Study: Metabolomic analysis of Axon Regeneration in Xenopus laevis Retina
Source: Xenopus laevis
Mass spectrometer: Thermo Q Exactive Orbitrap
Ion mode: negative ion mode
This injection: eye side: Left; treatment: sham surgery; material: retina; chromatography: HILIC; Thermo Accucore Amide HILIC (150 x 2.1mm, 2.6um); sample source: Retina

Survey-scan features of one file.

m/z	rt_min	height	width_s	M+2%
87.7079	4.58	1.4e3	5	-
134.8638	4.62	1.5e4	5	-
178.0391	4.62	2.5e3	8	-
240.9284	4.62	1.6e3	14	-
180.9723	4.65	2.6e4	4	-
154.8976	4.65	2.1e3	10	-
278.0551	4.65	1.7e3	8	-
87.7106	4.65	1.4e3	30	-
163.8385	4.67	2.5e4	6	-
132.8668	4.67	2.5e4	6	-
174.0450	4.67	2.2e4	5	-
209.8334	4.67	2.0e4	6	-
170.8700	4.67	2.0e4	5	-
102.9556	4.67	1.8e4	5	-
169.8731	4.67	1.7e4	6	-
259.8163	4.67	1.6e4	4	-
92.9267	4.67	1.6e4	5	-
190.9278	4.67	1.5e4	5	-
248.9604	4.67	1.5e4	6	-
172.8671	4.67	1.3e4	4	-
82.9528	4.67	1.3e4	4	-
180.8989	4.67	1.3e4	4	-
219.8549	4.67	1.2e4	7	-
221.8520	4.67	1.1e4	6	-
176.0421	4.67	1.1e4	6	-
179.9021	4.67	1.1e4	4	-
128.9585	4.67	1.1e4	6	-
189.9309	4.67	9.6e3	5	-
174.9553	4.67	9.0e3	6	-
171.8702	4.67	8.9e3	6	-
94.9238	4.67	8.3e3	6	-
105.0181	4.67	8.1e3	5	-
316.9479	4.67	6.9e3	6	-
136.8620	4.67	6.3e3	7	-
104.9527	4.67	6.2e3	12	-
203.7985	4.67	5.7e3	5	-
218.0931	4.67	5.7e3	6	-
170.9434	4.67	5.7e3	14	-
108.9008	4.67	5.5e3	8	-
187.8604	4.67	5.1e3	5	-
84.9499	4.67	4.9e3	5	-
194.1028	4.67	4.7e3	5	-
238.9315	4.67	4.6e3	5	-
384.9356	4.67	4.3e3	19	-
182.8960	4.67	4.1e3	5	-
215.8681	4.67	4.0e3	4	-
126.8799	4.67	4.0e3	10	-
107.9926	4.67	3.9e3	6	-
258.8190	4.67	3.9e3	4	-
203.8439	4.67	3.9e3	5	-
223.8492	4.67	3.8e3	9	-
264.9345	4.67	3.8e3	10	-
181.8992	4.67	3.6e3	6	-
96.9588	4.67	3.6e3	8	-
158.9777	4.67	3.4e3	7	-
231.9314	4.67	3.4e3	13	-
70.9447	4.67	3.1e3	12	-
128.8770	4.67	3.1e3	4	-
177.8440	4.67	3.1e3	10	-
116.0028	4.67	2.8e3	12	-
497.7261	4.67	2.8e3	7	-
332.9220	4.67	2.7e3	4	-
217.8652	4.67	2.6e3	13	-
110.8978	4.67	2.5e3	16	-
117.9998	4.67	2.5e3	5	-
157.8622	4.67	2.4e3	10	-
119.9458	4.67	2.4e3	10	-
150.8857	4.67	2.3e3	7	-
136.8609	4.67	2.3e3	7	-
211.8305	4.67	2.2e3	10	-
129.9747	4.67	2.2e3	4	-
267.8481	4.67	2.2e3	8	-
87.7143	4.67	2.1e3	6	-
172.9405	4.67	1.9e3	12	-
306.9193	4.67	1.9e3	8	-
174.8641	4.67	1.8e3	7	-
125.8830	4.67	1.8e3	6	-
166.9235	4.67	1.8e3	8	-
204.9436	4.67	1.8e3	7	-
235.9260	4.67	1.8e3	4	-
501.7203	4.67	1.7e3	8	-
239.8582	4.67	1.6e3	7	-
237.8612	4.67	1.6e3	16	-
374.9068	4.67	1.5e3	7	-
189.8574	4.69	3.0e3	7	-
789.4012	4.70	1.8e3	9	-
87.7155	4.76	1.5e3	15	-
159.8442	4.77	2.4e4	3	-
162.8416	4.77	4.1e3	4	-
255.8221	4.79	4.1e4	3	-
257.8192	4.79	3.9e4	3	-
158.8458	4.79	3.3e4	3	-
193.8150	4.79	2.2e4	4	-
180.9724	4.79	2.1e4	4	-
163.8385	4.79	1.9e4	3	-
82.9706	4.79	1.9e4	5	-
166.8323	4.79	1.7e4	3	-
132.8668	4.79	1.7e4	4	-
190.9278	4.79	1.4e4	3	-
248.9604	4.79	1.4e4	4	-
170.8700	4.79	1.4e4	4	-
259.8163	4.79	1.3e4	3	-
134.8638	4.79	1.2e4	4	-
189.9310	4.79	9.4e3	4	-
174.0450	4.79	8.6e3	3	-
134.8650	4.79	8.4e3	3	-
219.8550	4.79	8.3e3	7	-
221.8520	4.79	8.1e3	4	-
102.9556	4.79	7.7e3	4	-
92.9267	4.79	7.7e3	4	-
316.9480	4.79	7.0e3	4	-
137.0081	4.79	6.9e3	5	-
170.9434	4.79	6.8e3	4	-
176.0421	4.79	5.7e3	4	-
94.9238	4.79	4.7e3	4	-
203.7985	4.79	4.6e3	5	-
238.9315	4.79	4.3e3	4	-
215.8681	4.79	4.1e3	5	-
203.8439	4.79	3.1e3	5	-
306.9193	4.79	2.6e3	5	-
244.0956	4.79	2.4e3	5	-
172.9405	4.79	1.5e3	5	-
80.9736	4.84	3.1e4	7	-
107.9927	4.88	1.4e3	6	-
257.8192	4.93	1.4e4	3	-
255.8221	4.93	1.4e4	3	-
159.8442	4.93	8.6e3	4	-
94.9238	4.95	3.5e3	4	-
105.0180	4.95	3.0e3	18	-
87.7078	4.97	1.8e3	10	-
255.8221	5.05	3.5e4	8	-
180.9723	5.05	3.2e4	4	-
180.8989	5.05	1.5e4	4	-
137.0081	5.05	9.4e3	6	-
134.8638	5.05	9.3e3	4	-
244.0956	5.05	3.5e3	10	-
128.8770	5.05	3.2e3	8	-
119.9459	5.05	3.2e3	10	-
253.8268	5.05	2.8e3	6	-
256.8219	5.05	2.5e3	7	-
163.8460	5.05	2.4e3	5	-
145.9408	5.05	2.2e3	7	-
240.9286	5.05	2.2e3	7	-
230.8997	5.05	2.1e3	10	-
194.1028	5.05	1.5e3	7	-
208.0643	5.07	1.5e4	7	49
150.8857	5.07	5.1e3	8	-
107.9927	5.07	2.5e3	5	-
789.3838	5.07	1.8e3	13	-
96.9589	5.07	1.4e3	5	-
205.8392	5.09	4.1e4	6	-
158.8459	5.09	4.0e4	6	-
207.8363	5.09	3.9e4	6	-
257.8192	5.09	3.7e4	8	-
161.8415	5.09	3.5e4	6	-
82.9706	5.09	3.5e4	5	-
172.0873	5.09	3.2e4	7	-
190.9279	5.09	3.0e4	6	-
170.8701	5.09	2.8e4	6	-
159.8443	5.09	2.3e4	8	-
193.8150	5.09	2.0e4	5	-
166.8324	5.09	2.0e4	8	-
102.9556	5.09	1.8e4	5	-
92.9268	5.09	1.7e4	5	-
172.8671	5.09	1.7e4	8	-
94.9238	5.09	1.2e4	7	-
259.8163	5.09	1.1e4	8	-
169.8732	5.09	9.5e3	7	-
92.0058	5.09	8.5e3	7	-
182.8960	5.09	8.2e3	6	-
82.9529	5.09	7.9e3	7	-
179.9021	5.09	7.4e3	10	-
171.8702	5.09	7.3e3	8	-
238.9316	5.09	5.5e3	8	-
126.8799	5.09	5.4e3	8	-
146.9377	5.09	5.1e3	7	-
164.9264	5.09	4.6e3	7	-
441.6814	5.09	4.4e3	7	-
152.8828	5.09	4.1e3	7	-
189.8574	5.09	3.8e3	4	-
218.8003	5.09	3.4e3	7	-
93.0067	5.09	3.3e3	7	-
332.9221	5.09	3.2e3	7	-
220.7974	5.09	3.1e3	7	-
174.8642	5.09	3.0e3	13	-
439.6842	5.09	2.9e3	7	-
181.8991	5.09	2.7e3	7	-
142.9088	5.09	2.3e3	7	-
215.8681	5.09	2.1e3	10	-
231.9315	5.09	2.1e3	7	-
211.8304	5.09	2.1e3	7	-
240.8552	5.09	1.9e3	7	-
188.9325	5.09	1.8e3	4	-
136.8610	5.09	1.8e3	10	-
168.8747	5.09	1.7e3	7	-
235.9260	5.09	1.5e3	5	-
228.9026	5.09	1.5e3	10	-
180.9724	5.11	2.4e4	3	-
248.9605	5.11	2.0e4	6	-
132.8668	5.11	1.9e4	6	-
128.9585	5.11	1.2e4	6	-
134.8641	5.11	1.2e4	6	-
209.8334	5.11	1.2e4	6	-
221.8521	5.11	1.1e4	10	-
219.8550	5.11	1.1e4	5	-
316.9480	5.11	8.8e3	6	-
170.9435	5.11	7.2e3	7	-
187.8604	5.11	7.2e3	7	-
174.9554	5.11	6.1e3	6	-
104.9527	5.11	5.1e3	10	-
384.9357	5.11	4.4e3	12	-
136.9088	5.11	4.3e3	10	-
223.8492	5.11	3.4e3	7	-
264.9345	5.11	3.0e3	9	-
258.9159	5.11	2.8e3	10	-
196.9465	5.11	2.8e3	8	-
238.8581	5.11	2.8e3	5	-
204.9436	5.11	2.6e3	14	-
267.8481	5.11	2.6e3	4	-
84.9499	5.11	2.3e3	7	-
129.9747	5.11	2.3e3	14	-
114.9887	5.11	1.4e3	5	-
87.7131	5.12	1.4e3	13	-
170.8701	5.19	9.0e3	4	-
180.8989	5.19	6.4e3	13	-
189.9310	5.19	4.1e3	4	-
118.9296	5.21	2.4e4	3	-
180.9724	5.21	1.6e4	4	-
248.9605	5.21	1.3e4	4	-
108.9008	5.21	1.2e4	5	-
254.9057	5.21	2.3e3	5	-
184.8309	5.21	1.7e3	5	-
82.9706	5.28	1.7e4	5	-
92.0058	5.28	9.8e3	7	-
134.8638	5.28	4.2e3	7	-
278.8221	5.28	1.7e3	9	-
120.9267	5.32	1.1e4	6	-
170.8700	5.32	8.4e3	6	-
202.8917	5.32	7.0e3	6	-
218.0932	5.32	4.0e3	9	-
276.8248	5.32	2.5e3	5	-
120.9278	5.32	2.0e3	9	-
194.8599	5.32	1.8e3	6	-
172.0872	5.33	2.2e4	7	-
212.9205	5.33	1.5e4	6	-
196.9465	5.33	7.8e3	7	-
286.8537	5.33	5.0e3	9	-
87.7128	5.33	1.6e3	13	-
118.9296	5.42	1.6e4	7	-
162.8382	5.42	1.3e4	4	-
212.9205	5.42	5.7e3	9	-
132.8667	5.42	4.4e3	14	-
160.8412	5.47	2.0e4	6	-
120.9267	5.47	6.1e3	7	-
180.8990	5.47	4.5e3	6	-
110.8978	5.47	4.2e3	6	-
130.9566	5.47	3.9e3	9	-
280.9086	5.47	3.4e3	7	-
82.9706	5.52	1.1e4	4	-
196.9465	5.52	8.9e3	6	-
92.0058	5.52	5.7e3	6	-
105.0181	5.52	5.5e3	5	-
264.9346	5.52	4.2e3	7	-
104.9527	5.52	3.7e3	6	-
225.0614	5.52	3.0e3	6	-
789.3910	5.56	1.8e3	8	-
87.7116	5.58	1.6e3	5	-
160.8412	5.61	2.3e4	8	-
162.8382	5.61	2.1e4	6	-
172.0873	5.61	1.8e4	6	-
190.9279	5.61	1.1e4	12	-
170.8701	5.61	8.3e3	10	-
215.0324	5.61	6.9e3	6	-
134.8639	5.61	4.0e3	10	-
87.7110	5.61	1.7e3	25	-
170.9435	5.65	7.2e3	6	-
118.9296	5.65	7.1e3	12	-
231.0815	5.65	3.5e3	12	-
180.9724	5.66	3.7e4	9	-
80.9736	5.66	3.2e4	4	-
124.0063	5.66	2.2e4	10	-
102.9556	5.66	2.1e4	4	-
248.9605	5.66	1.6e4	8	-
196.9465	5.66	1.4e4	7	-
82.9706	5.66	1.3e4	7	-
92.0058	5.66	1.2e4	6	-
264.9346	5.66	1.0e4	6	-
104.9527	5.66	7.7e3	5	-
172.8671	5.66	5.4e3	10	-
93.0067	5.66	4.2e3	8	-
127.0002	5.66	3.2e3	9	-
137.0082	5.66	3.1e3	10	-
92.9267	5.66	3.0e3	18	-
789.4087	5.66	1.5e3	15	-
191.9942	5.72	7.0e3	5	-
259.9824	5.72	3.0e3	10	-
87.7106	5.80	1.5e3	36	-
102.9556	5.82	1.7e4	4	-
196.9464	5.82	1.5e4	6	-
92.0057	5.82	7.9e3	5	-
104.9526	5.82	5.9e3	19	-
89.0231	5.82	5.7e3	9	-
118.9296	5.82	5.7e3	5	-
129.9747	5.82	2.0e3	36	-
181.9653	5.93	2.2e3	15	-
390.8810	5.93	1.5e3	10	-
128.9585	5.96	3.3e4	6	-
124.0063	5.96	3.0e4	6	-
248.9605	5.96	2.6e4	7	-
170.9435	5.96	1.1e4	6	-
264.9346	5.96	1.1e4	15	-
316.9480	5.96	1.0e4	15	-
102.9556	5.96	9.4e3	4	-
191.9942	5.96	8.6e3	13	-
238.9315	5.96	7.6e3	6	-
225.0613	5.96	7.4e3	9	-
190.9278	5.96	6.7e3	13	-
332.9220	5.96	6.6e3	14	-
215.0324	5.96	6.0e3	15	-
231.0815	5.96	5.8e3	14	-
157.0109	5.96	5.5e3	6	-
127.0002	5.96	5.5e3	9	-
118.9296	5.96	4.8e3	10	-
254.9056	5.96	4.8e3	16	-
137.0081	5.96	4.3e3	12	-
306.9193	5.96	4.3e3	16	-
259.9824	5.96	4.1e3	13	-
189.9310	5.96	3.5e3	24	-
132.8667	5.96	3.2e3	15	-
262.9762	5.96	3.1e3	10	-
322.8933	5.96	3.1e3	25	-
240.9286	5.96	3.0e3	14	-
400.9094	5.96	2.9e3	14	-
293.0492	5.96	2.7e3	14	-
130.9566	5.96	2.7e3	8	-
194.9882	5.96	2.1e3	7	-
374.9068	5.96	2.1e3	9	-
416.8835	5.96	2.0e3	10	-
452.9233	5.96	1.8e3	23	-
160.9146	5.96	1.8e3	13	-
179.0554	5.96	1.8e3	10	-
212.9206	5.96	1.7e3	10	-
87.7155	6.07	1.8e3	6	-
105.0181	6.10	5.2e3	6	-
94.9238	6.10	1.6e3	9	-
248.9604	6.12	2.6e4	4	-
128.9585	6.12	2.0e4	4	-
124.0063	6.12	1.8e4	4	-
172.0873	6.12	1.6e4	8	-
316.9480	6.12	1.0e4	4	-
190.9279	6.12	9.7e3	9	-
238.9315	6.12	8.9e3	4	-
170.9435	6.12	8.4e3	4	-
264.9346	6.12	8.0e3	4	-
157.0110	6.12	5.7e3	8	-
191.9943	6.12	5.4e3	4	-
127.0002	6.12	4.7e3	4	-
306.9193	6.12	4.7e3	4	-
384.9357	6.12	4.0e3	9	-
240.9287	6.12	3.1e3	5	-
262.9762	6.12	2.8e3	4	-
330.9639	6.12	2.4e3	4	-
210.0613	6.12	1.8e3	10	-
400.9096	6.12	1.5e3	6	-
230.8997	6.14	1.8e3	6	-
160.9146	6.14	1.7e3	6	-
257.9191	6.14	1.6e3	7	-
87.7111	6.14	1.5e3	21	-
80.9736	6.17	2.1e4	4	-
89.0232	6.17	6.4e3	6	-
92.0058	6.17	6.3e3	9	-
104.9527	6.17	4.7e3	7	-
93.0067	6.17	2.4e3	10	-
87.7109	6.17	2.4e3	10	-
92.9268	6.17	1.7e3	10	-
128.9585	6.19	1.6e4	4	-
82.9706	6.19	6.5e3	5	-
160.8412	6.20	2.0e4	5	-
189.9310	6.20	3.7e3	10	-
326.9036	6.20	2.6e3	14	-
136.8620	6.20	1.6e3	9	-
126.8799	6.24	1.8e3	10	-
180.9724	6.29	4.1e4	3	-
160.8412	6.29	2.9e4	4	-
162.8383	6.29	2.8e4	4	-
80.9736	6.29	1.6e4	3	-
128.9585	6.29	1.5e4	4	-
170.8701	6.29	1.1e4	14	-
132.8668	6.29	8.0e3	7	-
172.8671	6.29	7.2e3	14	-
82.9706	6.29	6.7e3	7	-
89.0231	6.29	6.0e3	6	-
134.8639	6.29	5.6e3	14	-
104.9527	6.29	5.4e3	5	-
196.9464	6.29	5.0e3	4	-
130.0611	6.29	4.8e3	5	-
102.9556	6.36	2.3e4	3	-
162.8382	6.36	1.8e4	4	-
137.0080	6.36	2.7e3	5	-
102.9556	6.41	3.9e4	3	-
